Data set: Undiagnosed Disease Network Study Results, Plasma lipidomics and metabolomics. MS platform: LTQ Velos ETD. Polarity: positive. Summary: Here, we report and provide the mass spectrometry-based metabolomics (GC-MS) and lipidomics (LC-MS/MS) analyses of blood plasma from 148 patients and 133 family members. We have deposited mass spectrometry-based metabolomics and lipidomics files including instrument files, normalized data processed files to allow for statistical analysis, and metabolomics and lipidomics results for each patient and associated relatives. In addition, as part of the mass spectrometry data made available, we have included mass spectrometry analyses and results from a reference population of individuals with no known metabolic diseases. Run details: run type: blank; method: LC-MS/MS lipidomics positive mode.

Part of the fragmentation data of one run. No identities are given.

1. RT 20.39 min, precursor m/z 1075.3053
281.0219 8 / 355.0670 22 / 356.0872 18 / 357.0952 14 / 358.0828 6 / 373.0487 6 / 429.0975 12 / 430.1457 16
431.0753 14 / 504.1655 11 / 505.1505 7 / 506.1254 8 / 1039.1104 14 / 1040.2284 100

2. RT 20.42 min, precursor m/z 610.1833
147.0658 3 / 149.0450 15 / 167.0555 2 / 221.0845 30 / 239.0949 11 / 266.9992 8 / 281.0511 18 / 285.0096 24
299.0617 15 / 344.9765 4 / 355.0699 100 / 400.9848 14 / 415.0367 11 / 418.9955 5

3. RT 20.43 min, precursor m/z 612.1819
149.0448 23 / 221.0843 36 / 223.0808 13 / 239.0948 13 / 281.0508 17 / 283.0481 13 / 285.0092 23 / 287.0066 15
299.0614 14 / 355.0698 69 / 356.0705 49 / 357.0677 100 / 402.9824 17 / 417.0343 12

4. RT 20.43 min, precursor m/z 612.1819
221.1191 6 / 223.1222 3 / 281.0768 6 / 282.0872 3 / 283.0856 4 / 355.1780 82 / 356.1226 71 / 357.0464 100
371.1136 5 / 372.1125 4 / 373.1341 6 / 578.0823 4 / 579.1509 9 / 595.1407 6

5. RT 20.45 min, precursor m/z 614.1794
149.0449 22 / 221.0846 21 / 222.0846 13 / 223.0808 24 / 283.0479 17 / 285.0092 11 / 287.0065 22 / 301.0590 15
355.0699 22 / 356.0706 34 / 357.0677 100 / 358.0681 50 / 359.0654 53 / 402.9821 11

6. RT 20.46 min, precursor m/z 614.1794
221.0760 4 / 223.0862 3 / 283.0465 5 / 355.0746 21 / 356.1570 35 / 357.0981 100 / 358.0737 56 / 359.0519 61
373.0951 6 / 374.2000 4 / 375.0941 3 / 581.1371 10 / 596.2555 3 / 597.1896 8

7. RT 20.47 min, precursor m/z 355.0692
266.9837 100 / 268.9570 11 / 284.9892 30 / 337.2871 3 / 339.0267 8

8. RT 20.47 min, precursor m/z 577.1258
147.0656 10 / 149.0446 69 / 221.0841 100 / 225.0435 9 / 239.0943 38 / 281.0504 46 / 285.0088 28 / 299.0611 35
326.9651 10 / 344.9757 19 / 355.0696 65 / 400.9845 64 / 415.0367 25 / 418.9941 22

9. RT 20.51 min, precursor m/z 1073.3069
281.0094 9 / 355.0126 47 / 356.0198 33 / 372.0427 7 / 429.0685 26 / 430.0765 21 / 445.2654 8 / 446.2119 9
503.1285 20 / 504.1967 19 / 577.1526 10 / 578.1562 8 / 1037.5526 37 / 1038.2855 100

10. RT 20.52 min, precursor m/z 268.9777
92.0358 1 / 103.0124 1 / 149.8511 1 / 185.0168 1 / 251.9679 2 / 252.9661 3 / 268.9784 100

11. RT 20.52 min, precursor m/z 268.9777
127.1107 12 / 143.1441 5 / 165.1975 8 / 167.1414 5 / 169.2112 8 / 181.1559 22 / 195.0862 8 / 205.1987 12
209.1746 31 / 223.1100 12 / 233.2771 36 / 241.2980 5 / 250.0428 5 / 251.2307 100

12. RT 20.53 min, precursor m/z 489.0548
104.8869 2 / 147.0661 4 / 149.0447 21 / 167.0554 3 / 335.1152 4 / 400.9839 100 / 418.9946 37 / 489.0585 5

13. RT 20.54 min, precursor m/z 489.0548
317.1128 2 / 377.1374 2 / 400.9943 100 / 419.0205 6 / 429.1101 5 / 471.3160 7 / 472.2568 3 / 480.7394 4

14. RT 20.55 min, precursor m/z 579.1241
221.1483 88 / 222.1174 32 / 223.1045 35 / 281.2014 18 / 282.1837 24 / 355.1947 45 / 356.1073 21 / 357.1682 100
415.1696 21 / 417.1258 63 / 491.2291 36 / 518.6332 21 / 519.3784 27 / 561.5129 42

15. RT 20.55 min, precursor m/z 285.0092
112.8503 50 / 116.0106 55 / 145.0972 55 / 154.1202 100 / 206.8382 53 / 285.0092 81

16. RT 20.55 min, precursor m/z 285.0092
125.0986 13 / 154.1970 26 / 171.1429 6 / 197.1654 14 / 211.1776 13 / 223.2033 10 / 225.1867 22 / 227.0977 13
240.2761 10 / 243.2021 18 / 257.2826 11 / 267.2753 100 / 268.1226 7 / 269.0157 53

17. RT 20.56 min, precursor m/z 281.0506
111.0648 5 / 123.1266 11 / 151.1494 6 / 192.1780 4 / 193.1437 16 / 217.2452 6 / 219.1318 6 / 221.1858 16
223.1904 10 / 235.1174 28 / 239.2203 12 / 245.2088 26 / 253.1184 11 / 263.1451 100

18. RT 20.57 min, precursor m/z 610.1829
147.0656 3 / 149.0448 15 / 221.0843 28 / 225.0428 2 / 239.0947 11 / 266.9989 7 / 281.0508 17 / 285.0092 23
299.0614 16 / 344.9761 4 / 355.0696 100 / 400.9845 14 / 415.0361 11 / 418.9950 5

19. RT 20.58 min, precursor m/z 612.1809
149.0448 25 / 221.0842 38 / 223.0808 15 / 239.0946 12 / 281.0509 17 / 285.0092 22 / 287.0065 15 / 299.0614 16
301.0589 12 / 355.0698 61 / 356.0704 46 / 357.0673 100 / 402.9823 15 / 417.0341 12

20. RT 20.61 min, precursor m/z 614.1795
149.0447 22 / 221.0845 25 / 222.0844 13 / 223.0811 27 / 283.0480 17 / 285.0088 13 / 287.0070 22 / 301.0587 15
355.0697 22 / 356.0703 28 / 357.0677 100 / 358.0683 46 / 359.0653 61 / 402.9818 13

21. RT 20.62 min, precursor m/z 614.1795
221.1418 5 / 223.0793 3 / 269.0503 3 / 283.1312 6 / 355.1278 17 / 356.1393 28 / 357.1202 100 / 358.0928 47
359.0915 76 / 373.2046 5 / 375.1014 4 / 581.1249 14 / 596.6518 4 / 597.4178 9

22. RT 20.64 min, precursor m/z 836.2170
619.4058 2 / 729.1804 7 / 775.5823 3 / 776.6730 2 / 777.9605 2 / 787.2263 3 / 800.7015 3 / 801.3551 8
803.2720 6 / 817.6488 6 / 819.1255 100 / 820.0627 4

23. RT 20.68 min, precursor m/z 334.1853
101.1028 13 / 109.1193 20 / 111.1472 12 / 113.1262 20 / 131.0810 15 / 149.1620 14 / 157.1546 17 / 169.2087 21
171.0930 39 / 215.2260 20 / 274.2641 26 / 299.2314 16 / 316.2375 69 / 317.2074 100

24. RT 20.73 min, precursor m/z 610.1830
147.0658 3 / 149.0449 15 / 221.0845 29 / 239.0950 11 / 266.9992 8 / 281.0510 18 / 285.0095 24 / 299.0617 17
326.9654 2 / 344.9766 4 / 355.0700 100 / 400.9846 14 / 415.0365 11 / 418.9952 5

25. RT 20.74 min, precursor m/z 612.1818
149.0449 25 / 221.0843 36 / 255.2317 13 / 281.0512 17 / 283.0483 13 / 283.2630 17 / 285.0093 23 / 287.0065 17
299.0611 14 / 355.0698 69 / 356.0706 45 / 357.0678 100 / 402.9826 19 / 417.0344 13

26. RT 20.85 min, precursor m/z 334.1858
97.1188 25 / 99.0781 23 / 101.1059 23 / 113.1431 27 / 149.1000 14 / 157.1589 17 / 167.0801 14 / 169.1330 25
171.1322 31 / 215.1776 15 / 274.2184 28 / 299.2519 20 / 316.2410 76 / 317.1862 100

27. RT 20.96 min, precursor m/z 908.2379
149.0448 8 / 207.0325 3 / 223.0636 19 / 225.0429 11 / 266.9990 11 / 281.0508 31 / 285.0092 31 / 299.0614 28
341.0176 30 / 355.0697 100 / 359.0282 30 / 371.1014 4 / 415.0339 3 / 429.0879 10

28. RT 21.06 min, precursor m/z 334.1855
97.1136 31 / 99.0378 20 / 101.0689 26 / 109.0473 18 / 111.1477 13 / 113.0926 20 / 115.0188 17 / 123.0605 15
149.1945 12 / 171.1552 22 / 274.1021 20 / 299.3111 15 / 316.2256 92 / 317.1386 100

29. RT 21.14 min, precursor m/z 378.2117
95.1190 15 / 101.1380 21 / 111.1190 20 / 113.1045 23 / 123.0785 23 / 137.1507 14 / 157.0735 28 / 248.2113 24
318.2437 29 / 319.1864 15 / 343.2474 21 / 359.4035 17 / 360.2771 100 / 361.1717 96

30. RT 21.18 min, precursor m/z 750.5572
576.5214 7 / 620.3475 9 / 634.4644 8 / 636.5859 8 / 663.3375 52 / 687.3344 7 / 689.7176 7 / 690.4631 18
692.4637 18 / 715.5582 9 / 731.8992 22 / 732.7330 25 / 733.5469 13 / 750.5626 100

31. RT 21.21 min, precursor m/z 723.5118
479.3517 10 / 535.3525 8 / 593.3914 22 / 607.4318 9 / 608.4675 9 / 635.5215 11 / 649.3091 18 / 663.3860 92
664.4954 100 / 665.4374 17 / 679.4517 9 / 704.5684 13 / 705.6171 73 / 706.6509 50

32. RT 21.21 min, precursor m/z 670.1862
149.0451 31 / 221.0847 43 / 225.0432 31 / 239.0951 15 / 266.9994 7 / 281.0512 17 / 285.0097 22 / 299.0619 14
341.0183 100 / 355.0703 68 / 359.0285 92 / 400.9850 16 / 429.0891 39 / 475.0038 8

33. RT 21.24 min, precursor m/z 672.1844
149.0449 64 / 221.0844 64 / 225.0430 44 / 285.0093 29 / 341.0177 96 / 342.0182 50 / 343.0159 100 / 355.0699 58
356.0706 38 / 357.0676 67 / 359.0283 89 / 360.0288 54 / 361.0262 98 / 431.0872 54

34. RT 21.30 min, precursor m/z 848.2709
149.0452 11 / 221.0842 2 / 223.0630 11 / 225.0434 11 / 237.0795 2 / 266.9985 9 / 281.0511 23 / 285.0093 32
299.0616 23 / 341.0171 27 / 355.0699 100 / 359.0284 33 / 371.1020 6 / 429.0882 9

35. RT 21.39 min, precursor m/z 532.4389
273.1762 3 / 345.2964 3 / 346.2619 5 / 359.2267 2 / 455.2355 8 / 472.2754 7 / 473.1553 5 / 474.4007 3
479.3185 3 / 496.2357 3 / 497.3404 12 / 513.6918 6 / 515.3866 100 / 523.8073 4

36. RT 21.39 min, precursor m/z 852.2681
283.1302 34 / 357.0746 66 / 371.1147 47 / 372.2222 68 / 373.1359 100 / 374.1582 32 / 431.0977 62 / 445.1030 32
447.1195 79 / 448.1760 36 / 449.1735 30 / 792.1575 29 / 833.7273 39 / 834.6744 50

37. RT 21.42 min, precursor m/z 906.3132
280.9986 6 / 341.0408 4 / 355.0463 64 / 371.1053 8 / 429.1781 17 / 445.0806 13 / 503.0775 22 / 519.1769 5
577.1172 21 / 593.2241 4 / 815.0658 100 / 818.0269 4 / 888.7906 5 / 889.7173 4

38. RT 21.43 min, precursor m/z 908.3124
281.1070 6 / 283.2335 6 / 355.0540 35 / 356.1320 16 / 357.0710 24 / 371.1453 7 / 431.0764 7 / 447.1960 6
503.0938 8 / 504.1833 8 / 505.1936 10 / 579.1246 10 / 816.2385 20 / 817.2258 100

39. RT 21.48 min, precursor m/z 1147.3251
281.0140 11 / 282.0058 9 / 282.7955 8 / 355.1385 29 / 356.0498 14 / 371.1745 9 / 429.1257 40 / 430.0499 15
445.2733 20 / 503.2591 21 / 519.1912 9 / 874.3309 9 / 1111.2128 14 / 1112.2966 100

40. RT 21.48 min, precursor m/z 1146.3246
281.1210 5 / 355.2065 43 / 359.0911 8 / 371.2866 6 / 429.2106 34 / 445.1506 10 / 503.1957 23 / 872.3649 5
888.7543 5 / 1087.1204 6 / 1095.1354 8 / 1109.4633 19 / 1110.5947 31 / 1111.4832 100

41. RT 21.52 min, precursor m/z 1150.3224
286.9558 12 / 343.0532 25 / 356.1020 23 / 358.2050 23 / 371.3869 13 / 429.1783 20 / 431.1880 56 / 447.2165 13
601.7501 12 / 829.1257 16 / 862.5278 11 / 1099.4481 16 / 1114.6511 82 / 1115.5166 100

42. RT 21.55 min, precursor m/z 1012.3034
266.9463 4 / 280.9977 17 / 341.0169 9 / 355.0540 26 / 371.1323 11 / 429.0759 59 / 445.0553 14 / 503.1098 63
519.1395 6 / 651.1556 3 / 947.0480 6 / 961.6293 7 / 963.1080 100 / 977.3572 11

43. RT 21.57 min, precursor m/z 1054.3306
681.4586 28 / 685.6013 53 / 799.4890 27 / 881.8046 47 / 893.2627 26 / 923.4105 44 / 925.7580 39 / 967.1251 91
971.7101 28 / 995.0271 53 / 1019.8863 52 / 1037.1372 100 / 1037.9917 66 / 1039.2059 33

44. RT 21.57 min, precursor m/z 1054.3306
533.3777 53 / 664.5488 52 / 854.9126 65 / 923.3419 63 / 966.2228 92 / 968.8196 56 / 969.7015 72 / 970.8058 49
994.7017 89 / 997.3134 100 / 1011.7146 78 / 1015.8940 94 / 1036.6337 100 / 1037.8375 68

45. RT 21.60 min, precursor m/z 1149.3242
299.1899 45 / 358.3369 100 / 371.7591 50 / 379.2714 57 / 431.2640 46 / 504.2103 70 / 677.2770 37 / 851.6660 39
875.9263 35 / 999.1775 34 / 1087.2617 35 / 1113.0272 68 / 1114.4990 65 / 1132.3418 36

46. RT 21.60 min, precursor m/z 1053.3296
309.1411 18 / 595.4044 18 / 786.0996 21 / 861.3505 21 / 881.6247 18 / 955.4651 19 / 965.2579 93 / 968.0002 23
993.7681 26 / 995.3140 25 / 1017.2650 31 / 1035.0425 71 / 1035.9043 100 / 1036.8474 27

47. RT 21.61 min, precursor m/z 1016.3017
356.1378 15 / 357.2264 12 / 429.0587 12 / 430.2997 18 / 431.2675 33 / 432.2402 17 / 503.2900 12 / 505.2415 30
507.1693 18 / 965.8830 24 / 966.7870 16 / 967.4230 100 / 981.1554 33 / 998.3743 20

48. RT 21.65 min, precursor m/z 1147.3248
577.2017 31 / 635.2557 20 / 650.1790 21 / 692.5472 25 / 932.4377 41 / 1018.7399 43 / 1063.5682 21 / 1074.3629 37
1088.1606 100 / 1088.9500 24 / 1113.4465 38 / 1126.0168 26 / 1130.1212 53 / 1130.8517 23

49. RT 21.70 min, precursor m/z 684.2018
149.0448 31 / 221.0844 47 / 225.0429 31 / 239.0948 16 / 266.9988 8 / 281.0508 18 / 285.0094 22 / 299.0616 16
341.0178 100 / 355.0699 74 / 359.0281 93 / 400.9846 17 / 429.0885 44 / 475.0034 8

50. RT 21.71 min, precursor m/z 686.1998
149.0448 66 / 221.0844 76 / 225.0429 56 / 341.0177 100 / 342.0179 62 / 343.0157 96 / 355.0698 72 / 356.0705 45
357.0677 72 / 359.0281 95 / 360.0283 58 / 361.0261 96 / 429.0884 33 / 431.0866 58

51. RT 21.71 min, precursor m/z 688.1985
149.0448 55 / 221.0841 52 / 223.0803 38 / 225.0430 39 / 341.0177 36 / 342.0181 43 / 343.0156 99 / 344.0157 45
357.0675 74 / 359.0331 40 / 360.0286 45 / 361.0260 100 / 362.0262 51 / 431.0868 42

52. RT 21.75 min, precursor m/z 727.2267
321.2486 49 / 425.4408 57 / 431.3003 48 / 454.8105 85 / 571.2345 57 / 580.5378 58 / 597.2281 76 / 599.2388 46
665.4920 49 / 667.4584 48 / 683.8727 66 / 708.9063 100 / 709.5906 94 / 711.3788 68

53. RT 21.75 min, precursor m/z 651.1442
221.0753 74 / 295.1624 18 / 355.0587 58 / 429.1273 50 / 489.0903 100 / 521.3749 21 / 563.1791 38 / 591.3693 39
592.8799 15 / 595.3798 17 / 608.7953 16 / 632.5419 17 / 633.4482 56 / 634.4526 14

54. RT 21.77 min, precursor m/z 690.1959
149.0450 42 / 151.0416 43 / 223.0805 56 / 227.0393 40 / 343.0151 86 / 344.0155 67 / 345.0134 100 / 357.0678 56
358.0671 55 / 359.0653 73 / 361.0273 78 / 362.0260 69 / 363.0241 94 / 433.0842 57

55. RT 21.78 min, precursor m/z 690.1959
343.0620 8 / 344.0661 8 / 345.0974 9 / 357.1411 10 / 358.1290 11 / 359.1158 19 / 360.0979 5 / 361.1026 6
430.1881 7 / 431.1482 40 / 432.1669 51 / 433.1485 100 / 434.1404 45 / 435.1504 47

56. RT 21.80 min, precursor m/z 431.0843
311.3010 9 / 312.2620 2 / 341.0933 17 / 342.0903 21 / 342.9956 100 / 359.0346 3 / 360.1906 5 / 361.0055 13
413.3440 2

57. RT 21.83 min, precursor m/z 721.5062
405.1429 3 / 477.2895 3 / 519.3925 3 / 591.2825 9 / 633.5320 5 / 661.4103 18 / 662.8415 3 / 663.5161 4
686.4744 3 / 694.5630 5 / 702.7746 5 / 703.5594 13 / 704.6139 8 / 721.5107 100

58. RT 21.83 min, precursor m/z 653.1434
279.1559 15 / 309.2386 26 / 357.1059 16 / 409.1924 23 / 465.2970 13 / 515.4962 14 / 523.2946 31 / 565.1354 23
579.2900 15 / 593.3704 55 / 595.4111 15 / 634.6704 37 / 635.4861 100 / 636.5160 38

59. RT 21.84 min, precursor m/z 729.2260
96.0671 36 / 159.9320 35 / 161.8580 40 / 162.0802 38 / 246.8818 46 / 304.7917 53 / 312.1271 41 / 344.0778 36
365.7321 45 / 547.7669 50 / 710.4882 100

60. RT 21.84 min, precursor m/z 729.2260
427.3435 17 / 441.4094 21 / 456.3980 23 / 483.0844 19 / 565.6089 31 / 566.5161 51 / 599.3623 50 / 641.2565 23
669.5018 49 / 671.0791 34 / 694.1703 34 / 710.7675 26 / 711.6227 100 / 712.5922 24
